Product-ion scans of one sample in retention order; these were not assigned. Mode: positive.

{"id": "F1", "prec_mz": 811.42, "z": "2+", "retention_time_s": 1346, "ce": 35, "data": [[666.31,16],[680.24,43],[681.06,18],[722.88,12],[723.68,6],[736.82,100],[737.48,24],[788.48,25],[793.59,9],[1066.68,7],[1164.44,7],[1165.48,19],[1166.61,5],[1222.59,7]]}

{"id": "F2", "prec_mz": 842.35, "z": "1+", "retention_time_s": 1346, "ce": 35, "data": [[522.21,6],[626.27,21],[629.18,6],[643.18,6],[647.27,48],[648.32,9],[652.25,29],[653.23,6],[670.07,9],[679.21,38],[684.21,35],[791.23,9],[809.23,100],[810.25,19]]}

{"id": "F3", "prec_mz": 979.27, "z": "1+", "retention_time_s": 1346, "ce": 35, "data": [[346.26,9],[389.18,100],[409.98,45],[479.31,23],[496.30,12],[654.63,18],[683.36,15],[722.87,22],[792.51,20],[796.42,21],[797.23,14],[846.61,12],[942.14,15],[947.09,16]]}

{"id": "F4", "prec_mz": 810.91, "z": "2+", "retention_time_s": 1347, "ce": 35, "data": [[666.05,18],[680.09,79],[680.93,9],[722.66,20],[727.75,9],[736.40,100],[737.01,74],[788.12,30],[793.31,12],[801.66,8],[1065.43,11],[1164.53,30],[1165.53,14],[1221.58,12]]}

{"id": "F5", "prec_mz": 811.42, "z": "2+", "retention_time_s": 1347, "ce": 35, "data": [[666.08,10],[679.86,16],[680.52,27],[722.39,6],[723.14,10],[736.70,100],[737.57,21],[788.23,18],[794.02,7],[801.98,8],[1065.42,6],[1164.54,11],[1165.54,13],[1221.57,6]]}

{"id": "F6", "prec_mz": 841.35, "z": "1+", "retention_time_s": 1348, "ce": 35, "data": [[464.19,5],[490.18,5],[522.18,6],[603.29,5],[626.22,23],[629.25,5],[643.16,7],[647.26,45],[652.16,30],[669.99,9],[679.20,30],[684.18,37],[791.25,10],[809.20,100]]}

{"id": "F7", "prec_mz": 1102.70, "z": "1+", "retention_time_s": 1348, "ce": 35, "data": [[485.34,20],[486.29,21],[607.27,10],[647.33,30],[648.36,24],[665.32,100],[666.25,62],[891.47,10],[892.43,11],[971.48,9],[1043.44,11],[1044.58,14],[1083.56,13],[1084.63,31]]}

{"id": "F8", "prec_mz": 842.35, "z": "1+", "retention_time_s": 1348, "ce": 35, "data": [[491.34,7],[626.41,9],[627.38,19],[647.16,25],[648.31,52],[652.35,17],[653.24,28],[670.53,8],[679.16,12],[680.19,34],[684.21,16],[685.24,33],[809.32,33],[810.31,100]]}

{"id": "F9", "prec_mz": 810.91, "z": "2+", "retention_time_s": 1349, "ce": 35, "data": [[666.06,14],[680.07,47],[722.47,10],[723.18,5],[727.74,6],[736.52,100],[737.43,14],[787.95,16],[788.58,8],[793.10,7],[1065.50,8],[1164.53,19],[1165.58,10],[1221.59,7]]}

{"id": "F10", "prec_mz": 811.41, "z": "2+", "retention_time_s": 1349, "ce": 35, "data": [[666.46,10],[680.20,44],[681.07,13],[722.71,11],[728.15,6],[736.76,100],[737.52,24],[788.30,15],[789.06,8],[793.24,7],[1066.47,6],[1164.58,14],[1165.57,12],[1222.62,7]]}

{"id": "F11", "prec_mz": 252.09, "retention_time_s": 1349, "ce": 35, "data": [[206.13,100],[233.94,96]]}

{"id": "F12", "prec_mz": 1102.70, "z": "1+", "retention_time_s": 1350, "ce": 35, "data": [[485.32,29],[486.35,20],[607.36,10],[608.42,8],[647.28,34],[648.37,22],[665.28,100],[666.41,82],[891.70,10],[892.47,11],[1043.27,9],[1044.46,17],[1083.60,15],[1084.64,46]]}

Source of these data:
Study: Comparison of leaf metabolites among spinach varieties 2
